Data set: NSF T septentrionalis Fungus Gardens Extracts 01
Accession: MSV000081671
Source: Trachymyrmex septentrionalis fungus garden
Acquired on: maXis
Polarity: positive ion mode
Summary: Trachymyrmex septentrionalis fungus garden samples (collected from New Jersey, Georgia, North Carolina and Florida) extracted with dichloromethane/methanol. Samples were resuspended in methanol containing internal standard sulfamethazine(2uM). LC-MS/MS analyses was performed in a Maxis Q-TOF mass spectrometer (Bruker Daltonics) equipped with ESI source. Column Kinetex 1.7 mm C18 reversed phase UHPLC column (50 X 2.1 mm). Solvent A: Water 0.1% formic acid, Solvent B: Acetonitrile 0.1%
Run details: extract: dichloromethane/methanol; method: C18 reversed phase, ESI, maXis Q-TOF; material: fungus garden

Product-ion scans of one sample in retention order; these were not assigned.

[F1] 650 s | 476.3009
167.997 100
257.240 26
311.280 23
169.992 20
474.286 18
394.351 17
473.470 15
294.238 15
341.327 15
473.368 15
223.149 15
191.183 14
434.460 12
428.451 12

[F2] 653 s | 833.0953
233.178 100
215.161 67
236.166 33
255.154 28
273.200 25
206.141 24
830.473 24
331.250 23
353.239 20
332.257 19
374.286 19
309.221 18
391.303 18
796.605 17

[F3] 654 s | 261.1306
261.132 100
184.100 21
233.108 18
183.085 15
186.051 10
232.114 8
226.119 5

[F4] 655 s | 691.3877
691.387 100
689.500 55
577.370 12
191.143 11
575.506 6
576.499 5
465.253 5
688.505 5
545.274 5
671.413 4
540.184 4
565.350 4
179.125 4
605.426 4

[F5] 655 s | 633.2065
354.099 100
466.220 97
410.161 70
396.145 58
633.205 43
340.082 41
468.229 24
631.478 22
412.163 22
467.230 21
189.162 19
226.185 19
355.117 16
353.303 15

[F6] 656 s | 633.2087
466.222 100
467.228 65
354.096 61
396.142 52
410.156 50
633.214 35
411.165 29
340.078 22
299.241 19
355.103 17
631.493 16
397.151 16
412.168 15
173.093 14

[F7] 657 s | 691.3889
691.389 100
689.496 50
577.370 8
578.374 5
671.417 3
465.240 3
579.380 3
230.160 2
672.418 2
575.529 2
441.210 2
688.683 2
576.503 2
439.237 2

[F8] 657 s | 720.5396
720.542 100
608.415 45
609.413 26
496.290 23
436.266 14
280.150 11
603.522 11
549.402 10
625.514 10
324.139 9
497.289 9
548.391 9
621.419 8
554.049 8

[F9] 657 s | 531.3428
432.238 100
404.244 79
405.246 18
433.250 14
282.275 6
374.286 6
406.249 6
315.159 6
431.221 5
263.246 5
243.182 5
528.430 5
167.996 5
388.257 5

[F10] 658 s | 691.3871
691.388 100
689.493 53
577.384 7
578.374 6
575.500 3
671.420 3
466.239 2
593.380 2
465.244 2
672.418 2
670.413 2
592.528 2
689.643 2
592.365 2

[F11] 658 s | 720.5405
720.543 100
608.417 52
271.113 39
496.285 38
609.419 33
718.471 19
283.264 17
603.535 15
215.046 14
309.085 11
583.342 10
436.262 9
549.411 9
565.429 9

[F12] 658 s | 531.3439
432.238 100
404.239 53
433.240 51
405.251 28
529.477 14
531.342 13
434.233 13
366.325 12
270.241 11
282.139 11
370.254 11
406.243 10
227.219 10
352.686 10

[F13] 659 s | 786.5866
786.584 100
784.571 15
674.464 6
675.461 4
669.414 4
263.093 3
337.159 3
321.141 3
279.073 3
783.572 3
566.347 3
600.413 3
253.111 3
452.330 3

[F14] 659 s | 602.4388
259.242 100
193.101 48
362.348 32
207.118 30
440.237 26
600.455 24
287.206 23
203.186 20
285.217 19
314.107 18
483.319 18
239.111 18
185.947 17
435.269 17

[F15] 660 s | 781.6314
336.145 100
290.137 74
318.137 43
246.152 24
337.148 22
316.117 19
308.159 15
244.130 14
247.154 14
392.197 13
218.153 12
338.150 12
355.147 10
306.133 10

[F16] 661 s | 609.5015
247.207 100
248.209 23
191.147 11
201.123 10
607.401 8
267.959 8
213.162 8
248.237 8
339.091 8
192.143 7
463.199 7
607.669 7
259.251 7
266.159 7

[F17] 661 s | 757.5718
757.571 100
645.438 15
754.559 6
753.549 5
646.466 4
755.568 4
215.050 4
324.946 4
340.847 3
326.921 3
241.196 3
622.469 3
755.455 3
325.311 3

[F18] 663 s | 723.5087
723.506 100
583.352 31
584.353 16
443.200 10
579.371 7
603.540 6
604.519 6
703.494 5
216.050 5
439.777 5
524.805 5
257.229 4
719.466 4
543.229 4

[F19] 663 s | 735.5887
733.483 100
391.260 94
521.397 51
409.268 51
392.260 44
522.402 32
539.405 22
279.130 22
623.459 20
735.596 20
651.530 17
523.410 16
575.501 14
652.514 14

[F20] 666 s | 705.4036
705.406 100
191.147 6
703.486 6
703.384 5
309.278 5
685.429 4
272.133 4
703.552 4
559.288 4
501.260 4
219.177 4
579.348 4
309.091 3
190.181 3

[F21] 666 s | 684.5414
241.073 100
239.055 99
557.277 59
453.216 55
295.119 37
327.079 32
193.054 29
516.319 28
684.536 27
353.091 25
197.082 25
223.063 25
221.049 20
467.226 20

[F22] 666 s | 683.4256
683.426 100
239.054 58
605.375 34
195.066 33
353.095 29
563.501 29
295.121 27
241.072 24
479.242 23
579.359 23
557.293 21
247.211 18
335.164 16
681.514 16

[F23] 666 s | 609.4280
609.427 100
247.208 10
571.453 4
301.161 4
339.187 4
443.160 4
606.439 4
260.247 3
232.179 3
605.745 3
333.213 3
288.154 3
295.148 3
192.147 3

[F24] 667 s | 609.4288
609.428 100
247.208 12
248.209 4
541.440 3
177.163 3
192.172 3
237.172 3
337.165 3
327.306 3
363.014 2
301.249 2
284.011 2
606.601 2
308.291 2

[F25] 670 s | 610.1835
355.070 100
285.009 69
239.095 62
299.062 55
356.071 43
266.999 29
357.068 23
281.052 22
400.984 21
300.063 20
221.085 16
344.976 16
286.008 14
373.080 14

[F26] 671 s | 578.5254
541.434 100
201.162 21
215.046 16
372.374 15
386.351 15
576.308 15
519.334 14
401.284 13
563.329 13
253.078 13
529.350 13
499.290 12
563.555 12
413.190 12

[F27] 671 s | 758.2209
299.062 100
359.029 70
355.068 43
415.037 40
239.094 37
281.052 34
341.019 31
225.045 26
300.062 24
429.088 22
416.037 20
417.037 17
360.031 16
301.061 15

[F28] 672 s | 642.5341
505.293 100
506.292 21
621.417 9
507.294 9
640.365 9
505.341 8
640.536 8
233.112 8
296.243 8
310.263 8
297.112 7
473.280 7
563.376 7
359.194 6

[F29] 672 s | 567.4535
231.076 100
175.016 80
176.019 19
310.308 15
402.221 14
526.470 13
232.083 11
216.174 10
491.441 9
189.164 9
522.250 9
564.381 9
401.210 9
327.316 9

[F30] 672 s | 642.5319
505.290 100
473.284 20
472.296 18
457.302 15
253.074 14
472.231 13
287.132 12
492.428 11
220.890 11
344.313 11
195.144 10
541.435 10
372.367 10
380.260 10
